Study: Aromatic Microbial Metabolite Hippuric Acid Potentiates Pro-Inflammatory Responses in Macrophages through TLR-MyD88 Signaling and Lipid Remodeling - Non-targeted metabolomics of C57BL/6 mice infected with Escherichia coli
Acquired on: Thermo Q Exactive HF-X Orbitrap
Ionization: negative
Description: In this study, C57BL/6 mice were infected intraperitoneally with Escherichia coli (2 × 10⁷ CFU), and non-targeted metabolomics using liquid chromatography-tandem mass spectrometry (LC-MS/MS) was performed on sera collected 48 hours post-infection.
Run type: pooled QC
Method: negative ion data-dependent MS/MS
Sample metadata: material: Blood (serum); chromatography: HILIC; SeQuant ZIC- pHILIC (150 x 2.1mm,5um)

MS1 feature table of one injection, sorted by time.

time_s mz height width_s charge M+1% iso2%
577 194.906 1.5e7 4 - - -
578 131.083 1.0e7 5 1 5 1
579 116.929 1.6e7 4 - - -
580 117.019 9.4e7 4 1 5 1
582 147.030 1.1e7 4 - - -
582 117.019 9.1e7 5 1 5 1
582 194.906 1.8e7 13 - - -
582 94.981 1.5e7 11 - - -
582 272.884 6.3e6 26 - - -
586 94.981 1.4e7 6 - - -
587 116.929 2.1e7 10 - - -
588 147.030 3.1e7 7 1 5 1
590 94.981 1.3e7 4 - - -
593 145.014 2.1e7 4 1 6 1
595 116.929 2.0e7 10 - - -
598 145.014 1.7e7 5 - - -
599 94.981 1.2e7 8 - - -
601 194.906 1.4e7 11 - - -
602 116.929 2.0e7 13 - - -
603 94.981 1.1e7 17 - - -
607 96.970 3.8e7 4 - - -
607 133.014 2.6e7 4 - - -
608 196.895 2.4e7 5 - - -
609 96.970 4.6e7 8 - - -
609 194.947 8.7e6 5 - - -
610 133.014 1.8e8 5 1 3 -
610 96.970 4.8e7 3 - - -
610 78.959 1.1e7 14 - - -
614 134.018 8.9e6 7 1 1 1
614 133.014 1.9e8 9 1 0 1
614 115.004 1.1e7 6 1 3 1
617 115.004 1.0e7 6 - - -
621 96.970 3.5e7 9 - - -
621 94.981 9.5e6 5 - - -
621 116.929 1.2e7 4 - - -
623 96.970 2.0e7 4 - - -
630 94.981 9.1e6 6 - - -
635 116.929 1.5e7 7 - - -
637 116.929 1.6e7 4 - - -
637 96.970 1.0e7 5 - - -
638 96.970 1.0e7 22 - - -
639 94.981 9.0e6 13 - - -
641 116.929 1.6e7 6 - - -
642 194.906 8.1e6 26 - - -
644 116.929 1.7e7 7 - - -
650 194.906 8.1e6 6 - - -
651 94.981 9.0e6 10 - - -
653 94.981 8.1e6 4 - - -
657 116.929 1.6e7 7 - - -
657 174.957 9.3e6 4 - - -
661 156.946 1.2e7 3 - - -
664 116.929 8.3e6 4 - - -
664 274.882 1.1e7 7 - - -
665 173.009 1.4e7 6 1 7 1
665 86.975 7.5e6 4 - - -
666 350.921 1.8e7 10 1 2 2
667 156.946 4.2e7 9 1 1 1
667 96.960 1.6e7 3 - - -
668 96.960 2.9e7 3 - - -
668 173.009 1.8e7 9 1 6 1
669 174.957 1.7e8 13 1 1 -
669 116.929 7.2e6 12 - - -
670 96.960 9.1e7 2 - - -
672 156.946 3.9e7 7 - - -
672 86.975 9.0e6 8 - - -
673 96.960 1.6e8 4 1 0 5
673 272.924 1.7e7 13 1 1 -
674 194.927 7.4e7 10 1 0 9
675 96.960 1.5e8 3 1 0 5
676 174.957 1.5e8 46 1 0 -
677 96.960 1.4e8 4 - - -
678 191.020 1.3e8 12 1 7 1
679 111.009 6.9e6 9 - - -
680 86.975 7.3e6 7 - - -
681 156.946 3.7e7 7 - - -
687 94.981 7.5e6 7 - - -
692 274.882 8.4e6 265 1 1 -
692 116.929 7.6e6 16 - - -
693 94.981 7.1e6 7 - - -
700 94.981 7.0e6 14 - - -
709 156.946 2.7e7 6 - - -
715 156.946 2.5e7 7 - - -
717 116.929 7.5e6 4 - - -
719 116.929 7.7e6 4 - - -
719 94.981 6.6e6 10 - - -
722 174.957 9.3e7 9 - - -
722 94.981 6.6e6 10 - - -
724 156.946 2.4e7 15 - - -
724 116.929 7.5e6 9 - - -
737 174.957 8.4e7 6 - - -
737 94.981 6.5e6 26 - - -
740 156.946 2.2e7 11 - - -
742 116.929 8.1e6 6 - - -
749 116.928 7.7e6 4 - - -
749 174.957 8.1e7 14 - - -
763 116.929 8.3e6 5 - - -
766 116.928 8.2e6 9 - - -
769 174.957 7.6e7 24 - - -
769 156.946 1.9e7 4 - - -
772 156.946 1.9e7 5 - - -
772 116.929 7.8e6 4 - - -
776 116.928 8.3e6 7 - - -
779 156.946 1.8e7 11 - - -
789 116.929 8.5e6 11 - - -
790 174.957 7.2e7 38 - - -
792 156.946 1.8e7 10 - - -
797 116.928 8.4e6 5 - - -
806 156.946 1.8e7 6 - - -
808 116.929 7.0e6 4 - - -
809 156.946 1.8e7 11 - - -
824 116.929 7.4e6 7 - - -
826 116.929 7.1e6 3 - - -
828 174.957 6.4e7 8 - - -
831 116.929 7.7e6 13 - - -
838 156.946 1.6e7 4 - - -
840 174.957 6.6e7 11 1 0 1
840 116.929 6.9e6 4 - - -
841 173.105 8.5e6 9 1 6 -
844 156.946 1.7e7 15 - - -
845 116.929 7.3e6 3 - - -
857 116.929 7.4e6 15 - - -
866 156.946 1.6e7 4 - - -
866 174.957 6.5e7 11 - - -
868 116.929 7.0e6 4 - - -
871 116.928 7.3e6 7 - - -
872 156.946 1.6e7 8 - - -
875 116.929 6.6e6 5 - - -
877 156.946 1.6e7 7 - - -
889 156.946 1.5e7 9 - - -
893 116.929 6.9e6 8 - - -
895 116.928 7.2e6 9 - - -
902 116.929 6.3e6 5 - - -
906 116.929 6.6e6 6 - - -
907 156.946 1.5e7 15 - - -
915 116.928 6.6e6 11 - - -
919 116.928 6.4e6 3 - - -
924 116.929 6.3e6 5 - - -
929 116.929 6.7e6 24 - - -
934 156.946 1.6e7 9 - - -
938 156.946 1.6e7 11 - - -
942 174.957 6.4e7 50 - - -
951 116.929 6.2e6 4 - - -
956 116.929 6.7e6 7 - - -
959 100.986 1.4e7 3 - - -
961 100.986 3.7e7 8 - - -
961 162.960 2.2e7 4 - - -
961 188.939 1.6e7 4 - - -
962 166.957 1.5e7 3 - - -
964 144.975 2.6e7 6 - - -
964 196.939 1.4e7 21 - - -
965 100.986 4.1e7 3 - - -
967 162.960 8.7e7 5 - - -
967 188.939 6.1e7 5 - - -
967 166.957 3.0e7 4 - - -
968 122.968 5.4e7 6 - - -
968 100.986 6.0e7 5 - - -
971 96.988 1.0e7 5 - - -
972 162.960 1.3e8 5 - - -
972 188.939 9.6e7 5 - - -
972 166.957 4.5e7 5 - - -
972 144.975 3.9e7 8 - - -
972 184.968 2.0e7 9 - - -
972 140.978 1.3e7 9 - - -
974 96.988 1.1e7 7 - - -
975 100.986 7.5e7 18 - - -
975 174.957 1.3e7 5 - - -
976 188.939 1.1e8 12 1 2 1
976 612.798 1.6e7 15 1 8 3
976 312.914 1.3e7 19 1 5 2
976 272.922 1.0e7 21 - - -
977 268.925 3.6e7 20 - - -
977 162.960 1.6e8 15 1 1 -
977 400.868 1.0e8 17 - - -
977 144.975 4.5e7 12 1 2 1
977 184.968 2.2e7 17 - - -
977 145.983 7.0e6 21 - - -
978 228.932 1.6e8 21 1 2 1
978 294.904 9.5e7 18 1 3 2
978 334.896 9.3e7 18 1 3 -
978 122.968 8.8e7 16 - - -
978 206.950 2.0e7 23 - - -
978 140.978 1.5e7 13 1 1 -
979 166.957 4.9e7 13 1 2 1
979 347.886 4.3e7 15 1 5 -
979 367.882 3.4e7 15 1 5 -
979 440.861 2.8e7 17 - - -
979 506.833 1.7e7 17 - - -
980 80.012 7.8e6 21 - - -
980 546.826 6.6e6 17 1 6 -
983 196.939 1.1e7 8 - - -
985 122.968 8.0e7 10 - - -
988 416.842 6.1e6 9 1 6 -
989 244.906 1.2e7 6 1 2 6
989 310.878 8.3e6 10 1 4 7
990 196.939 1.3e7 14 - - -
990 350.870 6.2e6 10 1 4 -
991 100.986 4.1e7 7 - - -
991 204.913 1.8e7 10 - - -
991 116.960 8.3e6 5 - - -
994 174.957 3.2e7 13 - - -
994 160.949 1.3e7 6 - - -
994 138.942 9.5e6 14 1 1 7
995 116.960 1.5e7 4 - - -
996 144.975 1.0e7 8 - - -
998 116.960 1.6e7 4 - - -
998 220.887 6.2e6 14 1 2 14
1001 160.949 1.8e7 16 1 2 7
1002 116.960 1.9e7 8 1 1 8
1004 156.946 8.2e6 7 - - -
1004 212.913 6.9e6 21 1 1 1
1006 116.960 1.7e7 4 - - -
1007 156.946 8.9e6 4 - - -
1022 156.946 1.2e7 14 - - -
1023 174.957 5.3e7 28 1 0 -
1024 156.946 1.3e7 5 - - -
1029 156.946 1.3e7 4 - - -
1031 174.957 5.5e7 7 - - -
1038 156.946 1.3e7 10 - - -
1048 156.946 1.4e7 9 - - -
1055 156.946 1.3e7 4 1 1 -
1062 156.946 1.3e7 6 - - -
1063 174.957 5.5e7 19 - - -
1085 156.946 1.3e7 8 - - -
1086 174.957 5.5e7 4 - - -
1091 174.957 5.4e7 4 - - -
1092 156.946 1.3e7 7 - - -
1095 174.957 5.5e7 12 - - -
1114 174.957 5.4e7 6 - - -
1114 156.946 1.3e7 14 - - -
1121 174.957 5.5e7 5 - - -
1131 156.946 1.3e7 5 - - -
1138 116.929 6.2e6 3 - - -
1141 116.929 8.3e6 5 - - -
1147 174.957 1.0e7 7 - - -
1155 94.981 6.8e6 5 - - -
1157 116.929 1.2e7 4 - - -
1159 94.981 6.8e6 5 - - -
1160 116.929 1.2e7 3 - - -
1163 163.113 1.3e7 8 1 12 1
1163 116.929 1.2e7 6 - - -
1163 94.981 7.9e6 6 - - -
1167 116.929 1.2e7 3 - - -
1169 116.929 1.3e7 4 - - -
1169 94.981 8.8e6 7 - - -
1172 116.929 1.4e7 4 - - -
1176 116.929 1.5e7 7 - - -
1177 94.981 1.1e7 10 - - -
1179 116.929 1.5e7 4 1 0 -
1179 94.981 1.1e7 5 - - -
1182 94.981 1.0e7 5 - - -
1189 94.981 9.8e6 5 - - -
1191 116.929 1.7e7 7 - - -
1193 116.929 1.7e7 6 - - -
1193 118.918 7.9e6 5 - - -
1195 118.918 8.3e6 5 - - -
1197 116.929 1.6e7 4 - - -
1198 118.918 8.3e6 9 - - -
1199 94.981 8.4e6 4 - - -
1200 116.929 1.5e7 4 - - -
1204 116.929 1.6e7 6 - - -
1204 94.981 8.2e6 9 - - -
1206 118.918 7.4e6 4 - - -
1208 118.918 7.5e6 12 - - -
1211 94.981 7.6e6 4 - - -
1219 94.981 7.2e6 8 - - -
1221 116.929 1.5e7 17 - - -
1223 94.981 7.3e6 5 - - -
1224 118.918 6.1e6 4 - - -
1225 116.929 1.6e7 8 - - -
1225 118.918 6.5e6 11 - - -
1226 94.981 7.3e6 6 - - -
1232 94.981 7.2e6 5 - - -
1233 94.981 7.0e6 5 - - -
1234 116.929 1.6e7 4 - - -
1236 116.929 1.7e7 11 - - -
1244 116.929 1.6e7 5 - - -
1247 116.929 1.6e7 5 1 0 -
1251 94.981 7.4e6 12 - - -
1253 116.929 1.7e7 10 - - -
1255 116.929 1.7e7 4 - - -
1256 94.981 7.6e6 14 - - -
1264 116.929 1.7e7 5 - - -
1266 94.981 7.6e6 5 - - -
1271 116.929 1.7e7 8 - - -
1271 94.981 7.9e6 10 - - -
1273 94.981 7.8e6 4 - - -
1277 116.929 1.7e7 18 - - -
1285 94.981 7.4e6 5 - - -
1290 116.929 1.5e7 6 - - -
1292 94.981 8.0e6 13 - - -
1298 116.929 1.5e7 7 - - -
1299 94.981 7.9e6 14 - - -
1304 116.929 1.4e7 6 - - -
1307 116.929 1.3e7 10 - - -
1309 116.929 1.3e7 5 - - -
1310 94.981 7.5e6 3 - - -
1318 94.981 7.3e6 5 - - -
1320 94.981 7.3e6 13 - - -
1328 94.981 7.1e6 10 1 0 -
1332 116.929 1.1e7 5 - - -
1338 116.929 1.1e7 4 - - -
1338 94.981 7.3e6 15 - - -
1344 116.929 1.1e7 11 - - -
1350 116.929 1.0e7 4 - - -
1350 94.981 7.3e6 5 - - -
1353 116.929 1.0e7 7 - - -
1360 116.929 1.0e7 4 - - -
1361 94.981 7.3e6 9 - - -
1364 116.929 1.0e7 9 - - -
1369 116.929 9.5e6 5 - - -
1370 94.981 7.0e6 4 - - -
1374 116.929 1.0e7 13 - - -
1383 116.929 9.9e6 9 - - -
1396 94.981 7.7e6 8 - - -
1398 116.929 9.7e6 13 - - -
1405 116.929 9.1e6 5 - - -
1405 94.981 7.6e6 7 - - -
1408 116.929 9.5e6 6 - - -
1410 94.981 7.3e6 4 - - -
1414 116.929 9.4e6 13 - - -
1426 94.981 7.7e6 18 1 0 -
1427 116.929 9.3e6 4 - - -
1430 116.929 9.4e6 5 - - -
1434 94.981 7.6e6 4 - - -
1438 94.981 7.7e6 5 - - -
1442 94.981 7.7e6 8 - - -
1444 116.929 9.1e6 8 - - -
1446 94.981 8.1e6 16 - - -
1448 116.929 9.0e6 5 - - -
1453 116.929 9.0e6 10 - - -
1459 116.929 9.0e6 10 - - -
1460 94.981 7.7e6 3 - - -
1466 94.981 8.1e6 13 - - -
1473 116.929 8.6e6 5 - - -
1476 94.981 7.8e6 3 - - -
1480 94.981 8.1e6 12 - - -
1484 94.981 8.4e6 13 - - -
1488 116.929 8.6e6 22 - - -
1507 116.929 8.5e6 8 - - -
1508 94.981 8.5e6 19 - - -
1513 116.929 8.3e6 4 - - -
1516 94.981 8.1e6 4 1 0 -
1520 94.981 8.4e6 11 1 0 -
1522 94.981 8.0e6 4 - - -
1524 94.981 8.2e6 5 - - -
1530 94.981 8.4e6 5 - - -
1538 94.981 8.8e6 8 - - -
1539 116.929 7.9e6 4 - - -
1543 94.981 8.6e6 11 - - -
1549 116.929 7.5e6 4 - - -
1552 94.981 8.4e6 4 - - -
1554 94.981 8.6e6 10 - - -
